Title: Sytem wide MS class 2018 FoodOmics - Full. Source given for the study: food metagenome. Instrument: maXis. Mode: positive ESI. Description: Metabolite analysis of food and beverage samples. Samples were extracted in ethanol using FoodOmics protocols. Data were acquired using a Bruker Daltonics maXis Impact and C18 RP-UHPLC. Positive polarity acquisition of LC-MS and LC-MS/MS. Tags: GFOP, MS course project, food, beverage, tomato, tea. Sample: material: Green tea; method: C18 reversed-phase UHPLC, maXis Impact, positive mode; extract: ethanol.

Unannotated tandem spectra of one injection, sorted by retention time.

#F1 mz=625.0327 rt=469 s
477.9891:5 540.0061:13 558.0171:5 622.0292:100 623.0321:18

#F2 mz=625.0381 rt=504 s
477.9901:4 540.0063:11 622.0291:100 623.0326:17

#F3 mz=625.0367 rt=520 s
477.9883:5 540.0058:13 558.0179:5 622.0291:100 623.0316:17

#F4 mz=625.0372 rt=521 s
477.9881:5 540.0054:12 622.0293:100 623.0326:17

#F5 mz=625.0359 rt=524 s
477.9888:5 540.0055:12 622.0290:100 623.0326:17

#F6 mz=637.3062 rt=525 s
147.1184:10 239.0478:7 337.0258:38 393.0864:43 525.1804:30 526.1850:12 581.2408:100 582.2485:30 583.2552:7 637.3094:29

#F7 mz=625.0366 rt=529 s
477.9899:5 540.0060:13 558.0162:4 622.0292:100 623.0318:17

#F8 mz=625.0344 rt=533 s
477.9888:4 540.0055:11 558.0175:4 622.0290:100 623.0312:17

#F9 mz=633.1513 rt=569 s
223.0577:5 301.0629:7 357.0682:13 633.1497:100

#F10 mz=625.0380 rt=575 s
540.0052:10 622.0286:100 623.0319:18

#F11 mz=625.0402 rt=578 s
477.9899:5 540.0059:12 622.0291:100 623.0314:18

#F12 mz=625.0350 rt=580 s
477.9882:5 540.0057:12 558.0167:4 622.0290:100 623.0323:18

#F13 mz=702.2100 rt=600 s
223.0636:46 225.0476:32 285.0080:46 299.0609:85 355.0700:100 356.0717:58 357.0635:34 359.0285:83 429.0918:29 431.0837:23

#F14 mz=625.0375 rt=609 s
477.9892:4 540.0056:11 622.0290:100 623.0315:18

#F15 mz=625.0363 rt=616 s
477.9886:4 540.0056:12 558.0158:4 622.0288:100 623.0316:17

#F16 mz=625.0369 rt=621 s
477.9890:4 540.0058:11 622.0289:100 623.0314:18

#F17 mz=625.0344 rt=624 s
477.9881:4 540.0056:12 558.0158:4 622.0289:100 623.0317:18

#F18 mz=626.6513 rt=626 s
394.9725:4 478.9868:7 540.0073:4 541.0082:15 542.0088:6 559.0181:5 622.0320:5 623.0312:100 624.0332:70 625.0463:5

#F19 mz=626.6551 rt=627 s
393.9719:5 415.9706:5 478.9890:6 540.0108:5 541.0103:17 542.0135:7 559.0170:6 623.0327:100 624.0339:70 625.0352:11

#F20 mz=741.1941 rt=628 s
149.0421:33 167.0558:31 225.0426:33 281.0481:23 299.0609:100 300.0628:27 344.9739:23 359.0271:70 360.0308:23 415.0374:32

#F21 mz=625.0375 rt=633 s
477.9883:4 540.0052:11 558.0164:4 622.0287:100 623.0313:17

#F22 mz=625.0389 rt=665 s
477.9884:4 540.0061:11 622.0290:100 623.0322:17

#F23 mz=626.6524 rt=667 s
477.9915:5 478.9907:5 540.0101:6 541.0087:13 542.0073:7 559.0257:6 622.0323:4 623.0317:100 624.0345:64 625.0392:12

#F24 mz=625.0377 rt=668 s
477.9890:5 540.0065:11 558.0173:4 622.0291:100 623.0315:17

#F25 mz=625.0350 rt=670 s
477.9888:4 540.0060:11 622.0287:100 623.0319:17

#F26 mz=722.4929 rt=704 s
495.2645:21 496.2737:9 551.3273:29 552.3320:10 607.3895:22 608.3970:10 663.4534:15 664.4530:7 685.4361:100 686.4385:26

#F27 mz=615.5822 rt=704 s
615.5804:100

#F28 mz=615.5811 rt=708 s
173.9874:1 615.5806:100

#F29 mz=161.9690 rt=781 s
90.9769:6 121.9651:83 123.9634:44 124.0860:42 125.0838:6 131.9605:13 133.9586:8 144.9807:100 145.9831:5 146.9788:51

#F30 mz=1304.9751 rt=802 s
701.9616:100 702.9637:14 703.9598:43 704.9581:7 711.9543:9 1304.9760:13

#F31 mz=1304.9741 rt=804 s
622.0300:5 701.9619:100 702.9604:12 703.9597:52 704.9658:5 711.9550:7 713.9542:4 1304.9714:10

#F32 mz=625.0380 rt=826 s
477.9894:4 540.0056:11 622.0290:100 623.0314:18

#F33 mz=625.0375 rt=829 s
477.9896:4 540.0057:11 558.0160:4 622.0292:100 623.0320:17

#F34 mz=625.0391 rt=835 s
477.9882:5 540.0057:12 558.0157:4 622.0292:100 623.0318:17

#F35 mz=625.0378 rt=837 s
477.9891:4 540.0060:12 558.0169:4 622.0294:100 623.0320:17
